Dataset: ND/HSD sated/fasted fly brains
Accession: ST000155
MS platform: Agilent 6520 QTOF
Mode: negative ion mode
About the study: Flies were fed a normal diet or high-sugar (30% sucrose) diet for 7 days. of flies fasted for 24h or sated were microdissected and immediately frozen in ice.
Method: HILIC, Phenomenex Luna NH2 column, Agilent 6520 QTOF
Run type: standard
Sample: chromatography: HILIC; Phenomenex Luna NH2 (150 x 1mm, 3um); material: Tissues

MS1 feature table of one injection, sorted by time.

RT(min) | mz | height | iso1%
5.23 | 287.908 | 6.3e2 | -
5.23 | 205.158 | 6.2e2 | -
5.23 | 199.167 | 5.8e2 | -
5.25 | 253.019 | 8.9e2 | -
5.28 | 274.881 | 5.2e2 | -
5.30 | 211.065 | 5.3e2 | -
5.32 | 192.901 | 1.1e3 | -
5.33 | 156.945 | 7.5e2 | -
5.35 | 258.918 | 8.8e2 | -
5.35 | 605.999 | 7.0e2 | -
5.37 | 336.898 | 9.8e2 | -
5.37 | 270.249 | 7.2e2 | -
5.38 | 194.938 | 8.5e2 | -
5.38 | 352.855 | 6.8e2 | -
5.42 | 233.042 | 8.0e2 | -
5.43 | 908.061 | 5.3e2 | -
5.45 | 366.883 | 8.1e2 | -
5.45 | 807.989 | 7.5e2 | -
5.45 | 352.223 | 6.6e2 | -
5.48 | 258.922 | 9.9e2 | -
5.48 | 253.217 | 8.9e2 | -
5.48 | 212.917 | 5.9e2 | -
5.50 | 194.905 | 7.3e2 | -
5.50 | 112.984 | 6.0e2 | -
5.50 | 388.816 | 5.6e2 | -
5.50 | 199.167 | 5.6e2 | -
5.50 | 212.074 | 5.3e2 | -
5.53 | 271.086 | 6.8e2 | -
5.55 | 242.221 | 6.8e2 | -
5.57 | 364.889 | 1.1e3 | -
5.57 | 141.014 | 1.0e3 | -
5.57 | 177.041 | 9.5e2 | -
5.57 | 339.034 | 6.4e2 | -
5.57 | 139.006 | 6.2e2 | -
5.57 | 150.936 | 5.6e2 | -
5.58 | 325.017 | 1.0e3 | -
5.60 | 196.905 | 6.1e2 | -
5.62 | 354.855 | 5.6e2 | -
5.62 | 211.062 | 5.5e2 | -
5.63 | 205.160 | 5.9e2 | -
5.65 | 336.899 | 8.7e2 | -
5.67 | 303.235 | 7.8e2 | -
5.70 | 261.058 | 9.9e2 | -
5.70 | 257.242 | 7.6e2 | -
5.70 | 366.884 | 6.1e2 | -
5.72 | 199.172 | 5.3e2 | -
5.73 | 251.100 | 9.5e2 | -
5.75 | 325.018 | 8.2e2 | -
5.75 | 275.106 | 5.6e2 | -
5.77 | 248.044 | 5.4e2 | -
5.78 | 270.882 | 1.1e3 | -
5.78 | 253.021 | 9.3e2 | -
5.80 | 351.218 | 6.4e2 | -
5.82 | 194.931 | 6.8e2 | -
5.82 | 233.045 | 6.3e2 | -
5.82 | 881.025 | 5.5e2 | -
5.83 | 293.890 | 5.3e2 | -
5.85 | 235.180 | 7.4e2 | -
5.87 | 115.076 | 8.8e2 | -
5.87 | 186.976 | 6.6e2 | -
5.88 | 352.854 | 7.3e2 | -
5.90 | 270.884 | 1.1e3 | -
5.90 | 727.990 | 7.2e2 | -
5.90 | 293.893 | 5.4e2 | -
5.92 | 297.243 | 7.3e2 | -
5.92 | 263.046 | 6.5e2 | -
5.92 | 242.222 | 6.1e2 | -
5.93 | 304.235 | 7.4e2 | -
5.93 | 706.996 | 5.9e2 | -
5.93 | 354.854 | 5.3e2 | -
5.95 | 213.184 | 6.9e2 | -
5.95 | 186.973 | 6.6e2 | -
5.95 | 225.080 | 6.5e2 | -
5.95 | 286.102 | 5.2e2 | -
5.97 | 214.911 | 7.0e2 | -
5.97 | 258.918 | 6.9e2 | -
5.97 | 110.975 | 6.1e2 | -
5.97 | 196.902 | 5.8e2 | -
5.98 | 370.867 | 7.3e2 | -
5.98 | 212.072 | 6.2e2 | -
5.98 | 205.158 | 5.3e2 | -
6.00 | 336.897 | 9.8e2 | -
6.02 | 192.902 | 1.2e3 | -
6.02 | 958.973 | 8.7e2 | -
6.02 | 1042.041 | 7.8e2 | -
6.02 | 969.000 | 5.9e2 | -
6.03 | 281.250 | 6.2e2 | -
6.03 | 807.990 | 6.0e2 | -
6.05 | 129.091 | 5.4e2 | -
6.07 | 301.217 | 1.3e3 | -
6.08 | 233.045 | 7.6e2 | -
6.12 | 1031.979 | 6.8e2 | -
6.12 | 214.915 | 5.8e2 | -
6.12 | 447.136 | 5.0e2 | -
6.13 | 194.905 | 5.9e2 | -
6.13 | 120.035 | 5.7e2 | -
6.13 | 354.850 | 5.6e2 | -
6.17 | 706.992 | 5.2e2 | -
6.17 | 212.076 | 5.1e2 | -
6.18 | 194.936 | 7.4e2 | -
6.18 | 233.043 | 6.8e2 | -
6.18 | 304.237 | 6.3e2 | -
6.18 | 284.264 | 5.5e2 | -
6.22 | 352.850 | 7.8e2 | -
6.23 | 212.915 | 6.7e2 | -
6.25 | 300.206 | 6.3e2 | -
6.27 | 1030.013 | 1.2e3 | -
6.27 | 1034.990 | 1.2e3 | -
6.27 | 214.911 | 5.3e2 | -
6.28 | 352.859 | 5.6e2 | -
6.30 | 271.084 | 5.5e2 | -
6.35 | 1042.045 | 5.6e2 | -
6.35 | 304.234 | 5.5e2 | -
6.37 | 261.057 | 8.4e2 | -
6.37 | 325.016 | 6.9e2 | -
6.38 | 370.871 | 5.8e2 | -
6.40 | 386.822 | 5.2e2 | -
6.42 | 214.911 | 6.1e2 | -
6.42 | 271.089 | 5.4e2 | -
6.43 | 213.185 | 1.3e3 | -
6.47 | 336.895 | 8.3e2 | -
6.47 | 186.972 | 7.7e2 | -
6.47 | 339.035 | 6.3e2 | -
6.47 | 263.048 | 6.0e2 | -
6.47 | 294.889 | 5.1e2 | -
6.48 | 212.076 | 7.0e2 | -
6.48 | 110.976 | 5.2e2 | -
6.50 | 301.215 | 1.1e3 | -
6.52 | 1062.018 | 5.1e2 | -
6.53 | 212.916 | 5.9e2 | -
6.53 | 281.248 | 5.6e2 | -
6.55 | 115.076 | 7.8e2 | -
6.55 | 138.018 | 5.5e2 | -
6.57 | 209.069 | 8.7e2 | -
6.57 | 366.886 | 6.1e2 | -
6.57 | 271.083 | 5.7e2 | -
6.57 | 174.059 | 5.1e2 | -
6.58 | 388.812 | 5.8e2 | -
6.62 | 177.041 | 1.0e3 | -
6.62 | 1034.995 | 1.0e3 | -
6.62 | 263.040 | 5.9e2 | -
6.63 | 794.008 | 5.6e2 | -
6.65 | 261.057 | 9.4e2 | -
6.65 | 354.854 | 5.7e2 | -
6.65 | 121.031 | 5.2e2 | -
6.67 | 352.856 | 8.3e2 | -
6.67 | 390.812 | 5.2e2 | -
6.68 | 284.267 | 6.7e2 | -
6.68 | 281.250 | 5.5e2 | -
6.70 | 214.913 | 8.3e2 | -
6.70 | 1031.979 | 8.3e2 | -
6.70 | 311.900 | 5.3e2 | -
6.70 | 313.225 | 5.2e2 | -
6.72 | 213.185 | 9.9e2 | -
6.73 | 114.926 | 6.5e2 | -
6.73 | 211.064 | 5.8e2 | -
6.78 | 263.046 | 5.8e2 | -
6.80 | 706.993 | 5.5e2 | -
6.82 | 256.237 | 7.8e2 | -
6.83 | 192.904 | 9.0e2 | -
6.83 | 1042.039 | 7.3e2 | -
6.83 | 214.911 | 6.6e2 | -
6.83 | 241.216 | 6.4e2 | -
6.83 | 881.024 | 5.2e2 | -
6.85 | 177.039 | 8.8e2 | -
6.87 | 287.914 | 8.0e2 | -
6.87 | 727.993 | 6.5e2 | -
6.90 | 121.029 | 7.5e2 | -
6.90 | 263.041 | 6.3e2 | -
6.92 | 325.019 | 7.4e2 | -
6.93 | 143.107 | 1.3e3 | -
6.93 | 1062.014 | 5.2e2 | -
6.95 | 205.158 | 5.3e2 | -
6.97 | 245.043 | 9.6e2 | -
6.97 | 212.072 | 6.7e2 | -
6.97 | 271.083 | 5.4e2 | -
6.98 | 120.036 | 7.1e2 | -
7.00 | 258.920 | 7.0e2 | -
7.00 | 293.893 | 5.7e2 | -
7.00 | 114.924 | 5.6e2 | -
7.02 | 194.936 | 9.2e2 | -
7.03 | 261.058 | 1.1e3 | -
7.05 | 258.922 | 7.8e2 | -
7.10 | 150.938 | 5.1e2 | -
7.12 | 200.173 | 7.1e2 | -
7.12 | 271.083 | 6.9e2 | -
7.12 | 388.816 | 6.1e2 | -
7.13 | 129.092 | 6.0e2 | -
7.15 | 1003.929 | 5.3e2 | -
7.17 | 253.021 | 8.9e2 | -
7.17 | 233.045 | 7.7e2 | -
7.17 | 200.172 | 5.6e2 | -
7.23 | 209.068 | 7.7e2 | -
7.23 | 214.914 | 7.2e2 | -
7.25 | 294.888 | 5.8e2 | -
7.28 | 212.915 | 5.1e2 | -
7.30 | 185.153 | 6.4e2 | -
7.30 | 263.048 | 5.6e2 | -
7.30 | 284.267 | 5.3e2 | -
7.32 | 285.178 | 5.2e2 | -
